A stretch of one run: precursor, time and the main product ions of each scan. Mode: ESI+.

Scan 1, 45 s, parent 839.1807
[145.0534,2]
[325.1142,4]
[365.0959,4]
[366.1046,15]
[381.0603,48]
[417.0418,51]
[441.0789,8]
[444.0612,100]
[723.1851,96]
[723.2191,11]
[759.1385,8]
[759.1609,41]
[786.1497,11]
[786.1893,61]
[786.2249,22]

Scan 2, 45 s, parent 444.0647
[85.0285,2]
[98.9763,41]
[110.9750,7]
[124.9910,5]
[140.9844,5]
[143.0014,7]
[152.9842,4]
[158.9962,55]
[170.9968,19]
[182.9960,35]
[201.0074,24]
[221.9970,5]
[231.0210,8]
[243.0153,49]
[261.0276,65]
[264.0125,5]
[282.0127,18]
[321.0510,12]
[381.0517,5]
[381.0724,17]
[381.0987,2]
[444.0613,100]

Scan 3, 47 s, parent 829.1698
[85.0277,11]
[97.0298,6]
[109.0375,3]
[127.0400,7]
[145.0482,18]
[163.0594,35]
[181.0658,3]
[219.0866,24]
[271.0828,5]
[289.0893,7]
[325.1107,100]
[360.1520,6]
[365.1087,17]
[505.1798,2]
[825.1562,9]

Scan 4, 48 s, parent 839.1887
[261.0294,4]
[321.0520,13]
[381.0558,42]
[417.0594,5]
[441.0950,15]
[444.0738,100]
[723.1989,26]
[723.2164,6]
[759.1413,39]
[759.1735,91]

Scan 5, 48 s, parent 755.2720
[85.0250,3]
[85.0305,7]
[145.0481,4]
[163.0582,17]
[325.1118,22]
[360.1497,100]
[365.1030,20]
[365.1209,3]
[381.0747,6]
[395.1105,10]
[529.1705,7]

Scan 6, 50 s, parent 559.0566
[111.1139,3]
[256.9621,12]
[261.0256,4]
[298.9714,3]
[316.9879,40]
[365.1074,5]
[479.0361,100]

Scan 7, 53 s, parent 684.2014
[85.0343,10]
[145.0568,19]
[163.0578,18]
[207.0283,10]
[281.0483,6]
[325.1130,58]
[341.0160,51]
[343.1335,3]
[355.0688,30]
[429.0841,11]
[429.1004,26]
[505.1962,4]
[684.1968,100]

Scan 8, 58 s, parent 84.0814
[41.0417,57]
[42.0369,100]
[42.0490,13]
[43.0579,4]

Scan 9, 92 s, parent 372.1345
[46.0687,15]
[73.0469,47]
[74.0497,17]
[87.0474,4]
[250.9673,5]
[251.9743,26]
[266.9968,29]
[268.0012,100]
[286.0193,21]
[327.1935,11]
[355.0752,12]
[356.0604,8]
[356.0706,8]
[356.0790,16]

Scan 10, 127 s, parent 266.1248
[46.0718,5]
[56.9651,4]
[82.0394,4]
[84.9616,11]
[91.0321,6]
[93.0722,5]
[107.0190,10]
[115.0706,3]
[119.0259,16]
[133.0491,6]
[136.0481,4]
[136.0617,6]
[150.0596,6]
[175.0620,48]
[192.0885,4]
[196.0553,13]
[203.0573,43]
[205.0913,18]
[206.1015,15]
[217.0958,14]
[234.0949,100]
[266.1245,84]

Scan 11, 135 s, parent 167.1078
[40.9702,5]
[41.0449,4]
[65.0402,7]
[71.9535,13]
[77.0394,4]
[79.0537,19]
[83.0629,3]
[84.9597,100]
[121.0323,4]
[125.0958,6]
[133.0126,4]

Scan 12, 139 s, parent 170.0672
[56.9656,5]
[61.0054,2]
[66.0198,5]
[67.9368,4]
[68.9831,43]
[69.0396,3]
[70.0633,3]
[82.0754,2]
[84.9602,6]
[86.9938,19]
[89.0389,13]
[92.0556,4]
[93.0593,6]
[110.0083,4]
[114.0488,2]
[115.0540,62]
[116.0493,11]
[128.0252,2]
[140.0486,6]
[141.0588,14]
[142.0542,16]
[170.0710,100]

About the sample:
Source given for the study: unidentified soil organisms
MS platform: TripleTOF 5600
Sample: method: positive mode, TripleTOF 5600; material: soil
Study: Nitrogen deposition soil samples
